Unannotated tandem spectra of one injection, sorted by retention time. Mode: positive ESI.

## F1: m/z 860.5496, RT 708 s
332.1866,1006; 333.1847,1186; 360.1791,1243; 378.1890,1468; 418.1942,938; 800.5305,1526; 801.5377,1401; 802.5353,915; 858.5341,4270; 860.5482,9999

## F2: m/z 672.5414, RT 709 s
165.0918,3960; 261.0772,2793; 374.2156,2629; 421.2590,3181; 529.3679,4514; 563.3413,2759; 611.4708,3247; 655.5178,3733; 670.5123,3603; 672.5365,9999

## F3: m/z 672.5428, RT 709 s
121.0998,3647; 133.0832,4560; 149.0952,2964; 279.1024,3713; 294.1364,3452; 456.2889,4626; 529.3747,5341; 610.4768,3388; 670.6298,2898; 672.5383,9999

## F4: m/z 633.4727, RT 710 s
142.0583,171; 155.0679,211; 171.0637,161; 184.1033,123; 200.1012,100; 376.2369,142; 507.3299,99; 630.4501,122; 631.4499,132; 633.4709,9999

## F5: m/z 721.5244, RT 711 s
225.1182,467; 303.1565,408; 549.4895,437; 608.3458,402; 653.4371,414; 717.4373,408; 718.5350,426; 719.4691,1562; 719.5125,1451; 721.5195,9999

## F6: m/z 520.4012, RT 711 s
121.1001,673; 149.0954,786; 190.1216,1532; 250.1439,2964; 251.1444,933; 278.1376,999; 296.1488,1079; 408.2737,953; 517.3651,693; 520.3965,9999

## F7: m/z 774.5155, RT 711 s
277.1067,1463; 295.1158,3029; 296.1193,851; 306.1750,1719; 334.1656,2739; 712.4706,1124; 714.4912,2033; 715.4949,1285; 772.4927,3488; 774.5091,9999

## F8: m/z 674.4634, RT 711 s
237.0737,1775; 248.1289,1666; 294.1375,3645; 335.2211,1750; 391.2838,1462; 421.2519,1979; 477.3238,1583; 671.4735,1367; 672.5408,3405; 674.4603,9999

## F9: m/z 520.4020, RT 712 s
149.0977,997; 181.1223,829; 190.1248,754; 191.1063,1745; 208.1353,803; 232.1322,1155; 250.1443,6249; 278.1370,1406; 296.1499,868; 520.3998,9999

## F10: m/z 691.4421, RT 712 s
205.0845,924; 233.0832,672; 251.0909,3625; 269.1015,657; 407.1672,695; 519.2893,936; 631.4165,1035; 688.4766,1230; 689.4764,917; 691.4390,9999

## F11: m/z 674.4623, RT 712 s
294.1306,2215; 335.2199,2617; 391.2805,1815; 417.2987,1289; 421.2499,1653; 422.2567,1490; 477.3111,1805; 655.5160,1318; 672.5380,2206; 674.4598,9999

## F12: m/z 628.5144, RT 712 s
97.0106,1670; 135.0804,1517; 209.1155,2091; 344.1956,1703; 376.2301,9999; 377.2315,2934; 485.3441,4755; 486.3509,1670; 625.3998,1670; 628.5151,4096

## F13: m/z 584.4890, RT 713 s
213.0730,2927; 315.1817,2776; 351.2627,3574; 399.2729,2737; 439.2599,2776; 441.3244,9999; 476.2894,3269; 567.4469,3801; 582.3997,7260; 584.4897,7568

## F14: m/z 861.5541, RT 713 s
415.1752,9896; 471.2363,8832; 527.2974,9999; 528.3017,3493; 637.3003,3757; 693.3625,6186; 694.3683,2739; 731.4172,2807; 749.4235,6884; 750.4285,3503

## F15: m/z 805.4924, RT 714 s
163.1111,4428; 415.1752,8710; 471.2381,8466; 472.2371,2827; 527.2995,9999; 528.3022,3056; 637.3005,5082; 675.3526,3235; 693.3612,2866; 731.4139,2907

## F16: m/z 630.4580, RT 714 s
97.0117,867; 141.0350,667; 344.2075,1268; 358.2209,756; 376.2296,9999; 377.2325,2646; 378.2309,1143; 485.3455,863; 628.5104,943; 630.4556,2912

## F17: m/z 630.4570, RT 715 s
97.0096,751; 140.0501,629; 141.0374,526; 222.0966,808; 344.2063,894; 358.2162,594; 376.2300,9999; 377.2336,2893; 628.5176,754; 630.4533,3930

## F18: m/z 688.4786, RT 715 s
205.0858,3877; 223.0955,1972; 233.0797,3239; 251.0916,9999; 252.0943,2961; 269.1013,3308; 519.2908,2306; 631.4132,2707; 686.4578,2355; 688.4749,6464

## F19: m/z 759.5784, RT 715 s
152.0775,778; 233.1559,867; 278.1463,906; 431.1031,956; 535.3234,867; 647.4485,1390; 648.4433,1097; 757.4805,804; 757.5406,1365; 759.5749,9999

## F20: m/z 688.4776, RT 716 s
205.0844,3098; 223.0969,1301; 233.0804,3484; 251.0913,9999; 269.1014,4814; 325.1663,2497; 519.2919,1765; 631.4164,1872; 686.4585,2087; 688.4742,6684

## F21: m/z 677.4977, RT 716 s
293.1721,616; 344.2096,659; 376.2331,2026; 378.2271,730; 549.2834,638; 593.2702,1326; 673.5096,624; 674.4574,3274; 675.4655,2005; 677.4935,9999

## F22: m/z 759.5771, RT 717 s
236.1551,784; 517.3007,738; 536.3207,1048; 626.3865,574; 647.4476,3501; 648.4506,748; 697.4663,738; 756.5519,620; 756.9941,774; 759.5731,9999

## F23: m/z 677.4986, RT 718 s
250.1429,1152; 293.1702,945; 299.1876,649; 326.1966,689; 376.2285,797; 477.3120,738; 593.2733,1299; 674.4600,2470; 675.4622,3867; 677.4959,9999

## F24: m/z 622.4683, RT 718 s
216.0916,724; 284.1628,534; 311.2844,606; 340.3604,760; 359.1809,606; 619.3610,653; 619.4295,1069; 619.5036,689; 620.4382,1733; 622.4628,9999

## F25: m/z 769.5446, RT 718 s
243.1370,2878; 244.1639,2407; 288.1600,3896; 306.1712,4194; 316.1530,3796; 334.1679,5258; 352.1714,2978; 589.4891,2629; 606.4053,3027; 714.4905,9999

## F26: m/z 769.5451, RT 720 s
316.1532,3095; 317.2242,3193; 334.1660,6772; 352.1767,4741; 542.3515,5869; 654.4778,3291; 712.4670,3838; 714.4906,7548; 766.5344,3838; 769.5397,9999

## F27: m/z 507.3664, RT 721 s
107.0487,709; 183.2071,721; 434.3425,721; 451.8450,812; 505.3402,1465; 507.3661,9999

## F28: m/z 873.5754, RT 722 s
326.1769,1547; 344.1915,1910; 354.1691,1380; 390.1919,3694; 619.4241,1603; 791.5999,1339; 812.5281,2969; 813.5602,1882; 814.5571,1603; 873.5660,9999

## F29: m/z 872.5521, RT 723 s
292.1635,648; 326.1760,719; 344.1866,1168; 372.1793,1258; 390.1924,1944; 812.5287,1649; 813.5417,1130; 814.5440,956; 869.5956,674; 872.5468,9999

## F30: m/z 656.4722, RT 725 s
131.0828,796; 140.0512,1146; 161.0957,965; 182.1186,796; 344.2038,808; 376.2293,9999; 377.2335,3896; 378.2290,1930; 411.2724,808; 656.4678,3703

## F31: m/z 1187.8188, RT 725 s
209.0805,386; 243.0992,340; 412.9560,346; 600.4228,536; 602.4338,1429; 603.4490,680; 604.4506,363; 605.4020,9999; 606.4039,5859; 607.4128,1435

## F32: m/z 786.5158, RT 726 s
169.1686,953; 300.1602,1594; 318.1706,1055; 346.1653,2993; 347.1692,940; 726.4869,1330; 727.5081,1605; 728.5198,998; 784.6034,879; 786.5121,9999

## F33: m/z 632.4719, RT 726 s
105.0703,1110; 241.0704,1110; 358.2246,2181; 376.2313,9999; 377.2323,1186; 378.2324,2232; 523.3259,1224; 629.4865,1428; 630.4595,2308; 632.4710,6479

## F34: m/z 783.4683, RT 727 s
282.1497,2695; 300.1589,3330; 318.1702,7304; 346.1641,9999; 364.1743,2394; 478.3021,2383; 614.3683,2951; 726.4907,6616; 727.5135,2372; 783.4639,5175

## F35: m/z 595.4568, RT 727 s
145.1034,1045; 163.1104,1184; 179.0673,1033; 262.1099,1209; 264.1213,1537; 282.1317,1990; 338.1909,1120; 488.3002,1876; 593.3082,1575; 595.4518,9999

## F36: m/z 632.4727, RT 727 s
97.0134,1060; 140.0526,910; 175.1100,1039; 358.2204,2098; 376.2289,6703; 377.2404,1124; 521.3029,1039; 630.4538,974; 630.5048,1573; 632.4709,9999

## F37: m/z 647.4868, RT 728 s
243.1205,546; 264.2671,990; 276.1767,475; 310.2390,501; 311.2233,816; 374.2134,1317; 630.6204,951; 644.4363,1067; 645.4650,1202; 647.4837,9999

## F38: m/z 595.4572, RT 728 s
133.0692,1071; 192.1358,1071; 264.1194,1008; 265.1264,817; 338.1940,1166; 477.2361,901; 593.3110,1855; 593.3983,965; 593.4677,1230; 595.4529,9999

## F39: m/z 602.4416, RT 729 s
179.0686,568; 207.0657,867; 225.0748,1798; 378.1889,1041; 433.2556,635; 490.3141,2273; 493.2785,551; 545.3757,687; 600.4230,1672; 602.4394,9999

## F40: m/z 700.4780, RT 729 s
165.0551,449; 228.1363,609; 256.1346,865; 274.1427,911; 302.1399,605; 320.1494,2856; 528.3351,835; 640.4547,1953; 641.4581,828; 700.4756,9999

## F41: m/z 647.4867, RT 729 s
178.0778,677; 360.2275,629; 374.2147,846; 376.2267,516; 397.2652,516; 609.5240,661; 630.6167,1129; 644.4811,758; 645.4726,1113; 647.4849,9999

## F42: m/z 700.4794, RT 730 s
256.1328,649; 274.1415,940; 292.1529,688; 302.1404,670; 320.1505,2507; 321.1520,677; 528.3279,1572; 588.3540,579; 640.4536,1498; 700.4752,9999

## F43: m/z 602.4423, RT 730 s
207.0673,619; 225.0755,1411; 378.1922,929; 433.2544,648; 490.3168,1393; 491.3167,745; 493.2771,1067; 545.3779,828; 600.4208,1660; 602.4378,9999

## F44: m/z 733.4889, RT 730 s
207.0617,917; 253.0717,2612; 271.0792,1310; 383.2073,1526; 495.3388,970; 561.3391,1356; 621.3552,1363; 673.4630,2003; 731.5374,1333; 733.4875,9999

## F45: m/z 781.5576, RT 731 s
300.1587,4191; 318.1667,3576; 328.1537,4836; 346.1669,9999; 364.1743,2905; 420.2373,3069; 478.3002,2905; 592.3818,3249; 614.3614,3608; 726.4875,8007

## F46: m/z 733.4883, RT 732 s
181.0492,2082; 184.0730,1120; 253.0737,1254; 271.0793,1743; 279.0875,1404; 383.2046,1388; 561.3361,3942; 562.3408,1474; 673.4564,1191; 733.4817,9999

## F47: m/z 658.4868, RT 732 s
135.1163,808; 140.0546,1034; 173.1549,906; 243.1703,926; 358.2163,2127; 376.2304,8217; 377.2364,1714; 563.5028,965; 656.4616,1556; 658.4859,9999

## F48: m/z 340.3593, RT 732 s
321.3147,800; 338.2215,518; 338.3432,1258; 340.3572,9999

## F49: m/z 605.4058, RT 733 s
179.0702,1438; 207.0682,1242; 225.0728,850; 328.2040,730; 474.3244,1242; 602.4384,3508; 603.4579,9062; 603.5503,828; 603.6170,751; 605.4067,9999

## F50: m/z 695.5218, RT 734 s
256.1326,4694; 274.1445,3562; 302.1387,3681; 320.1493,9999; 416.2025,2254; 506.3484,3398; 528.3259,6327; 588.3492,3801; 640.4538,6035; 692.5139,2942

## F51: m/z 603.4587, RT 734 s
109.0625,687; 150.1756,779; 178.0688,810; 225.0727,1036; 433.2495,718; 488.3036,903; 490.3098,1293; 600.4261,2861; 601.4329,1764; 603.4589,9999

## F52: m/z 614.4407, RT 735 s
122.0959,753; 145.0675,962; 179.0294,867; 316.1164,801; 360.2342,2192; 361.2350,1163; 390.1877,2212; 502.3156,2182; 504.3178,782; 614.4386,9999

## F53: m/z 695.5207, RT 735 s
246.1482,2849; 274.1479,2951; 292.1546,2636; 302.1437,2005; 320.1486,9999; 394.2262,2005; 506.3459,3493; 528.3307,4047; 588.3526,2269; 640.4540,6630

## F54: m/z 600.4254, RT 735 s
225.0827,3235; 376.1748,2639; 477.3223,3383; 488.2898,2676; 490.3037,3718; 491.3169,2861; 581.4424,2861; 597.3088,2676; 597.4458,2676; 600.4238,9999

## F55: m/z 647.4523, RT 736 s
311.0743,211; 360.2381,252; 405.1896,536; 423.1984,1034; 424.2055,265; 535.3242,2632; 536.3270,835; 631.6238,219; 645.4731,339; 647.4517,9999

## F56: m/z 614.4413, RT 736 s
221.0426,194; 360.2378,1263; 361.2289,280; 372.1791,476; 390.1871,1180; 391.1891,359; 447.2603,249; 502.3121,2386; 503.3166,335; 614.4392,9999

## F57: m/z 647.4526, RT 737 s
264.2656,228; 293.0621,252; 405.1922,356; 423.1991,1030; 517.3122,250; 535.3237,1920; 536.3268,822; 537.3393,274; 645.4870,238; 647.4512,9999

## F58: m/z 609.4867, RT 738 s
175.1152,2439; 204.1379,4809; 248.1290,2093; 276.1228,4030; 294.1332,3166; 350.1952,8183; 390.1894,5849; 446.2507,1747; 462.3259,3027; 502.3151,9999

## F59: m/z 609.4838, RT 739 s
204.1364,7470; 253.0715,3176; 276.1259,9203; 294.1335,5439; 316.1113,2383; 350.1940,7675; 351.2038,3823; 390.1870,6323; 428.2430,2529; 502.3139,9999

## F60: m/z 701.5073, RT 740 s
256.1347,1069; 302.1390,855; 375.1997,895; 376.1737,705; 459.3197,1860; 460.3151,1148; 588.3417,649; 589.3840,1520; 699.4718,768; 701.5038,9999

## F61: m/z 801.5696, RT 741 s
247.0939,875; 251.1274,1373; 333.0940,1171; 351.1079,1063; 623.4342,1130; 745.4895,2193; 746.4757,996; 799.5413,1789; 799.6448,1507; 801.5639,9999

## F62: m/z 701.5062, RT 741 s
256.1302,1288; 274.1449,983; 292.1525,1114; 302.1402,917; 320.1501,1404; 459.3185,1470; 487.3223,900; 589.3873,2097; 698.4650,908; 701.5037,9999

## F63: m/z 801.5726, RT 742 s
259.0971,787; 277.1591,799; 301.7112,824; 376.2353,910; 507.2727,1156; 689.4075,922; 745.4818,1402; 798.6283,824; 799.5460,2239; 801.5714,9999

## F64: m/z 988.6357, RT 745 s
309.8697,892; 756.4744,1605; 816.4928,892; 822.5298,1166; 866.5817,1056; 925.6118,850; 928.6259,1797; 985.6414,1907; 986.6223,3525; 988.6321,9999

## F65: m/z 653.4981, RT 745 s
109.0998,966; 111.1178,978; 344.2054,831; 344.2544,887; 356.2061,820; 374.2164,1078; 376.2303,3674; 650.4640,1887; 651.4557,1304; 653.4946,9999

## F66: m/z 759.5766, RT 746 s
207.0636,405; 517.3164,452; 518.3279,494; 535.3213,478; 536.3297,500; 647.4468,2507; 648.4473,736; 756.5323,521; 757.5448,2629; 759.5734,9999

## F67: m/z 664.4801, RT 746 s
334.1967,2678; 380.2086,1326; 396.2369,1285; 398.2195,2102; 406.2023,1352; 440.2266,3359; 552.3636,1432; 661.4609,2878; 662.4794,1579; 664.4764,9999

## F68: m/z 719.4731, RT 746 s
212.0934,922; 348.1380,1229; 607.3419,1355; 608.3458,922; 663.4104,1075; 715.5291,950; 716.5063,1355; 717.4788,922; 717.5680,922; 719.4706,9999

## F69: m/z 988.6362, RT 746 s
335.1541,1113; 358.2013,1266; 386.1950,1113; 393.1521,1196; 414.1893,1127; 928.6177,1377; 929.6147,1224; 985.6298,1599; 986.6211,2866; 988.6389,9999

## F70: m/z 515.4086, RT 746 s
193.1192,1940; 194.1199,959; 195.1238,732; 199.0690,619; 225.1513,619; 237.1095,5097; 238.1152,402; 513.4129,1083; 513.9021,640; 515.4072,9999

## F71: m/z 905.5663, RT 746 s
219.0987,1053; 285.1150,1400; 321.1359,1030; 331.1165,1075; 349.1311,2666; 405.1861,1153; 846.5662,1198; 902.5982,6821; 903.6006,3952; 905.5648,9999

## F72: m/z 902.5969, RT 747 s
349.1269,1747; 423.2059,1800; 533.3145,1542; 839.5797,1692; 842.5779,1910; 845.5571,1555; 899.5098,2673; 899.6000,5742; 900.5887,6440; 902.5941,9999

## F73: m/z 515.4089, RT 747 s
138.0988,309; 193.1193,7465; 194.1266,1021; 237.1096,5200; 238.1104,618; 350.7191,284; 513.4105,289; 515.4067,9999

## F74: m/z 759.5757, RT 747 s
205.1213,580; 331.2174,511; 406.1963,580; 429.1833,679; 485.2509,748; 535.3248,694; 647.4502,1883; 648.4523,1526; 757.5428,1648; 759.5739,9999

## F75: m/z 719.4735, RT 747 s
221.0881,978; 335.2140,726; 342.2196,925; 348.1376,1009; 551.2753,778; 607.3406,1114; 659.4504,746; 716.5499,1745; 717.5770,778; 719.4686,9999

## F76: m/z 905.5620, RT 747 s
146.1170,1437; 285.1118,1179; 303.1253,1426; 349.1266,4008; 388.1834,1446; 845.5403,1940; 901.5888,2293; 902.5912,9433; 903.6069,4384; 905.5583,9999

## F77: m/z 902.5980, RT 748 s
285.1134,1310; 303.1221,1227; 321.1287,1134; 331.1222,1310; 349.1277,2031; 406.1875,1433; 839.5771,2309; 899.5955,5185; 900.5922,5258; 902.5945,9999

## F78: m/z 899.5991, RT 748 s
349.1277,3862; 406.1890,5107; 605.2772,4284; 786.4942,2751; 839.5756,3466; 840.5693,2697; 842.5818,3862; 845.5459,2486; 897.6234,2646; 899.5941,9999

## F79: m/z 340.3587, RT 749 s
102.0903,793; 144.1347,479; 172.0234,456; 256.2658,353; 310.1079,511; 328.7421,464; 338.3359,1021; 340.3573,9999

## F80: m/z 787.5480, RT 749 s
593.4131,702; 705.5366,1187; 727.5195,1820; 728.5261,1031; 783.5684,797; 784.1834,2209; 784.5964,1976; 785.1866,962; 785.6064,1429; 787.5431,9999

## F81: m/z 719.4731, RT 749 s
175.0757,1153; 221.0854,1035; 239.0865,1153; 267.0848,1481; 533.2463,1035; 607.3479,1297; 608.3484,1166; 663.4105,1101; 716.5125,1114; 719.4696,9999

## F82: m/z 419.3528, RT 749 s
125.0603,2019; 130.1584,935; 149.0346,922; 152.8537,826; 153.0546,9999; 154.0560,908; 159.1153,786; 222.1555,704; 291.2430,813; 419.3528,7045

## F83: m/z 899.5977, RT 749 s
349.1241,2405; 388.1784,1539; 404.1777,1393; 839.5748,1980; 840.5673,1642; 842.5704,3269; 897.5611,2170; 897.6288,1671; 897.7025,2888; 899.5989,9999

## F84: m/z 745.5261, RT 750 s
195.0987,658; 357.0678,583; 380.3199,674; 577.3708,807; 741.6008,599; 742.5240,2656; 742.7398,641; 743.5212,1523; 743.6116,1107; 745.5197,9999

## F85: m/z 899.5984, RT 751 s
331.1221,6137; 349.1301,7978; 360.1821,7509; 388.1726,7651; 531.2291,5307; 605.2742,6244; 842.5724,6171; 843.5873,7182; 897.7021,5126; 899.5981,9999

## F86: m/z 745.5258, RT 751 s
173.1338,390; 193.1204,409; 195.1027,559; 380.3127,446; 630.3998,547; 631.4014,566; 742.5197,2470; 742.6136,710; 743.5280,1910; 745.5229,9999

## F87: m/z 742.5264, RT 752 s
100.0754,1681; 167.0748,1681; 239.2064,1817; 380.3195,2976; 630.3896,3635; 631.4153,2066; 659.4097,1874; 739.6028,1708; 740.5731,4050; 742.5179,9999

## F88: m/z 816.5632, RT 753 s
283.1141,1337; 305.1014,2407; 323.1121,4084; 647.3839,1637; 756.5350,2624; 759.4977,4084; 760.4988,2196; 813.5557,4294; 814.5597,3906; 816.5587,9999

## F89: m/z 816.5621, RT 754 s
259.0966,1936; 277.1042,2020; 305.1023,3037; 323.1117,4211; 647.3708,1302; 756.5397,2707; 759.5045,2927; 813.5601,2209; 814.5547,3889; 816.5606,9999

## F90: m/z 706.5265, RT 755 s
306.1316,1920; 307.1371,749; 482.2736,2127; 483.2769,749; 484.2843,732; 575.4080,913; 594.4041,1593; 702.5027,3833; 703.5031,1930; 706.5256,9999

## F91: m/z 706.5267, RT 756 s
306.1351,1756; 324.1458,1251; 352.1412,1632; 370.1484,1691; 482.2735,2676; 594.3961,2303; 702.4991,3520; 703.5094,2428; 704.5099,2113; 706.5258,9999

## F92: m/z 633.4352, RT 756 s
326.1942,755; 409.1832,874; 447.2402,734; 521.3082,1165; 523.3193,1208; 614.4480,755; 630.4628,745; 631.3851,745; 631.4381,1423; 633.4343,9999

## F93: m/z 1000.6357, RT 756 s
362.1777,787; 370.2071,1193; 398.1942,934; 444.1976,1249; 778.3977,799; 940.6102,1732; 941.6302,956; 997.4521,787; 997.6937,776; 1000.6332,9999

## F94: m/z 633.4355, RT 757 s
242.0676,720; 409.1850,841; 521.3060,1888; 522.3028,1589; 523.3234,1963; 524.3279,981; 525.3761,729; 630.4261,1056; 631.4397,1561; 633.4308,9999

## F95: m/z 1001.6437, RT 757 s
404.2132,1844; 416.2070,1905; 444.2071,4273; 445.2059,2796; 880.5853,1920; 881.6034,1874; 940.6180,3243; 997.6833,1491; 999.6638,1506; 1001.6393,9999

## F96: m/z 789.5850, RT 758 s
146.1173,1024; 186.1194,944; 306.1429,957; 311.2874,1051; 419.2785,903; 785.6143,1132; 786.6260,5834; 787.5417,4919; 787.6149,4069; 789.5861,9999

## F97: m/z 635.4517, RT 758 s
116.0539,290; 284.2582,339; 376.2308,496; 521.3083,1227; 523.3214,1950; 524.3242,695; 579.3849,525; 632.4674,897; 633.4320,3950; 635.4480,9999

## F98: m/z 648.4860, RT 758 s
190.1241,1921; 226.1178,885; 245.1187,976; 286.1422,2890; 304.1555,1036; 305.1537,908; 378.2283,1959; 406.2264,900; 645.4799,915; 648.4803,9999

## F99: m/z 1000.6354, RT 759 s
358.2924,854; 370.2032,1589; 380.1848,806; 444.2018,1897; 940.6127,1091; 941.6391,838; 942.6242,1265; 943.6444,893; 997.6696,1471; 1000.6296,9999

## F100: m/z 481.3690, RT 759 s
254.2540,846; 263.1935,1120; 479.2202,989; 479.3810,439; 481.3703,9999

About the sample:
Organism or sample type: Cyanobacteria
Mass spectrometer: maXis
Study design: A crude extract library of field-collected marine cyanobacteria from Panama and the Red Sea, profiled by LC-MS/MS for natural product discovery. Each run is a different field collection, with no designed comparison between groups.
Preparation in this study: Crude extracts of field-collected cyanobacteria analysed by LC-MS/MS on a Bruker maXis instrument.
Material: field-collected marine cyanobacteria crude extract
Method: maXis LC-MS/MS
Project: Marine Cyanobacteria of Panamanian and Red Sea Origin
